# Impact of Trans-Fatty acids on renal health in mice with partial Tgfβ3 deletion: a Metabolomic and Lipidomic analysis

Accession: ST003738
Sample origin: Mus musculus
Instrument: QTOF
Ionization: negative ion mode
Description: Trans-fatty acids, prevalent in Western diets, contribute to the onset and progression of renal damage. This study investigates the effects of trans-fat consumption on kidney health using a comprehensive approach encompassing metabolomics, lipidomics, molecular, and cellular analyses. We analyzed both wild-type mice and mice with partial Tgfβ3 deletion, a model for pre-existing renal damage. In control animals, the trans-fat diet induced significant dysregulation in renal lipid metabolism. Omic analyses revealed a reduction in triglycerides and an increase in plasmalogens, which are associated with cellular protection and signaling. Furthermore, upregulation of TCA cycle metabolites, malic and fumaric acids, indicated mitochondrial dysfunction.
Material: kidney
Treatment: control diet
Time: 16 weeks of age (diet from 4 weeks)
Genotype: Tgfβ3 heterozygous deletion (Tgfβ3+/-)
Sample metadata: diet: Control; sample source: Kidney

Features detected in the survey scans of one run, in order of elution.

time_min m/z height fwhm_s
32.86 353.202 1.0e3 12
32.86 1012.930 9.7e2 40
32.88 512.971 1.6e3 41
32.88 1024.948 1.2e3 32
32.88 250.145 1.2e3 38
32.88 324.990 9.2e2 14
32.89 724.870 2.1e3 29
32.89 746.963 1.2e3 47
32.89 802.959 9.6e2 30
32.89 128.974 9.4e2 12
32.89 760.967 9.3e2 38
32.91 792.859 1.5e3 26
32.93 874.944 1.4e3 76
32.93 574.970 1.3e3 102
32.93 371.900 1.0e3 42
32.94 656.884 2.7e3 27
32.94 826.956 2.0e3 78
32.94 626.970 1.3e3 59
32.94 842.949 1.1e3 71
32.94 597.855 1.0e3 25
32.94 89.025 9.7e2 28
32.96 792.952 1.5e3 576
32.96 91.922 1.1e3 9
32.96 860.844 1.0e3 24
32.99 592.964 2.7e3 74
32.99 576.973 1.1e3 94
32.99 802.813 1.0e3 33
33.01 926.949 1.4e3 87
33.03 466.874 9.9e2 35
33.03 404.977 9.2e2 6
33.04 160.984 1.8e3 7
33.04 260.917 1.3e3 38
33.06 194.924 2.8e3 40
33.06 1023.975 2.5e3 660
33.06 1036.991 1.7e3 627
33.06 676.966 1.7e3 54
33.06 530.866 1.4e3 34
33.06 191.931 1.1e3 32
33.06 272.866 1.1e3 9
33.08 736.827 9.0e2 17
33.08 670.836 8.9e2 30
33.09 328.904 2.6e3 31
33.09 464.878 1.1e3 34
33.09 810.964 9.5e2 37
33.11 726.963 1.9e3 75
33.11 262.912 1.3e3 34
33.13 876.952 1.8e3 89
33.13 598.853 1.6e3 36
33.13 734.827 1.3e3 39
33.14 396.891 3.4e3 33
33.14 192.929 3.0e3 35
33.14 462.879 1.9e3 38
33.14 668.840 1.0e3 32
33.14 188.933 9.6e2 11
33.16 330.898 1.8e3 38
33.16 532.866 1.1e3 33
33.16 507.875 9.4e2 36
33.19 776.959 1.9e3 95
33.19 148.918 1.3e3 37
33.19 1026.941 9.4e2 38
33.21 718.853 9.6e2 39
33.21 600.853 9.4e2 34
33.23 140.900 2.2e3 107
33.23 976.947 1.0e3 40
33.28 712.836 9.2e2 23
33.38 340.857 1.1e3 26
33.38 203.973 1.0e3 33
33.39 188.946 1.6e3 94
33.39 187.942 1.4e3 31
33.41 160.984 2.5e3 12
33.41 144.943 1.8e3 39
33.41 170.911 1.6e3 4
33.41 472.834 1.3e3 8
33.41 174.908 1.3e3 30
33.41 188.933 1.3e3 9
33.41 349.903 1.3e3 11
33.41 660.822 1.3e3 32
33.41 592.836 1.2e3 21
33.41 163.978 1.1e3 26
33.41 471.837 1.0e3 17
33.41 526.851 9.6e2 24
33.41 906.947 9.5e2 92
33.43 336.862 2.8e3 4
33.43 335.861 2.8e3 8
33.43 144.897 2.6e3 82
33.43 143.897 2.4e3 89
33.43 201.941 2.3e3 85
33.43 692.957 2.0e3 92
33.43 207.968 2.0e3 52
33.43 145.895 1.9e3 89
33.43 231.931 1.4e3 18
33.43 524.849 1.2e3 31
33.43 217.953 1.1e3 72
33.43 540.823 1.0e3 20
33.43 173.909 9.1e2 39
33.44 388.874 2.6e3 10
33.44 100.953 2.4e3 26
33.44 324.884 2.0e3 12
33.44 456.862 1.7e3 12
33.44 176.909 1.5e3 86
33.44 539.896 9.2e2 20
33.46 303.912 2.6e3 7
33.46 440.887 2.5e3 10
33.46 70.999 2.2e3 10
33.46 654.805 1.4e3 7
33.46 356.924 1.2e3 9
33.46 602.796 1.1e3 5
33.46 318.892 1.1e3 5
33.46 722.791 1.0e3 6
33.46 576.861 1.0e3 28
33.48 372.900 3.6e3 8
33.48 175.963 3.5e3 9
33.48 180.900 3.3e3 12
33.48 322.887 3.2e3 10
33.48 418.895 3.2e3 6
33.48 142.944 2.9e3 49
33.48 136.863 2.9e3 8
33.48 450.845 2.8e3 6
33.48 148.956 2.8e3 10
33.48 262.937 2.5e3 9
33.48 306.912 2.3e3 9
33.48 272.960 2.0e3 8
33.48 502.857 1.9e3 7
33.48 276.898 1.9e3 7
33.48 570.845 1.8e3 6
33.48 178.952 1.8e3 12
33.48 97.005 1.8e3 15
33.48 308.907 1.8e3 7
33.48 134.960 1.6e3 7
33.48 518.833 1.5e3 5
33.48 586.818 1.5e3 7
33.48 1072.928 1.3e3 60
33.48 638.830 1.2e3 6
33.48 852.955 1.1e3 60
33.49 146.961 3.5e3 6
33.49 135.912 3.0e3 9
33.49 94.917 2.9e3 9
33.49 162.983 2.2e3 9
33.49 275.903 2.1e3 11
33.49 449.848 1.5e3 5
33.49 211.918 1.5e3 15
33.49 408.870 1.3e3 4
33.49 1004.957 1.3e3 55
33.49 232.892 1.2e3 13
33.49 1122.924 1.0e3 45
33.49 856.952 1.0e3 71
33.49 902.952 1.0e3 22
33.49 96.939 9.7e2 19
33.51 90.905 3.6e3 8
33.51 294.886 3.1e3 8
33.51 199.900 2.8e3 16
33.51 160.989 2.7e3 30
33.51 176.952 2.7e3 23
33.51 86.977 2.4e3 8
33.51 122.932 2.2e3 17
33.51 166.924 2.2e3 10
33.51 138.907 2.1e3 13
33.51 140.995 2.0e3 13
33.51 309.860 1.9e3 9
33.51 182.897 1.9e3 25
33.51 207.919 1.8e3 17
33.51 213.916 1.7e3 17
33.51 104.965 1.7e3 6
33.51 99.946 1.7e3 8
33.51 824.948 1.6e3 68
33.51 61.989 1.5e3 19
33.51 421.841 1.5e3 4
33.51 123.901 1.4e3 11
33.51 137.900 1.4e3 23
33.51 312.857 1.3e3 7
33.51 468.830 1.3e3 6
33.51 806.962 1.0e3 20
33.51 129.937 1.0e3 88
33.51 170.988 1.0e3 6
33.53 800.956 3.6e3 59
33.53 750.959 3.6e3 63
33.53 94.981 3.5e3 9
33.53 217.862 3.4e3 8
33.53 170.871 3.2e3 13
33.53 1038.927 3.2e3 10
33.53 900.949 3.0e3 39
33.53 310.860 2.7e3 9
33.53 437.814 2.4e3 7
33.53 172.868 2.4e3 15
33.53 1088.924 1.9e3 11
33.53 92.903 1.6e3 8
33.53 201.893 1.5e3 15
33.53 1019.957 1.5e3 14
33.53 482.812 1.4e3 6
33.53 234.867 1.4e3 7
33.53 128.974 1.3e3 10
33.53 263.867 1.2e3 4
33.53 1054.955 1.2e3 54
33.53 248.887 1.2e3 10
33.53 337.874 1.2e3 5
33.53 756.958 1.1e3 81
33.53 952.948 9.4e2 30
33.53 656.966 9.2e2 4
33.54 270.865 2.1e3 8
33.54 724.956 1.7e3 70
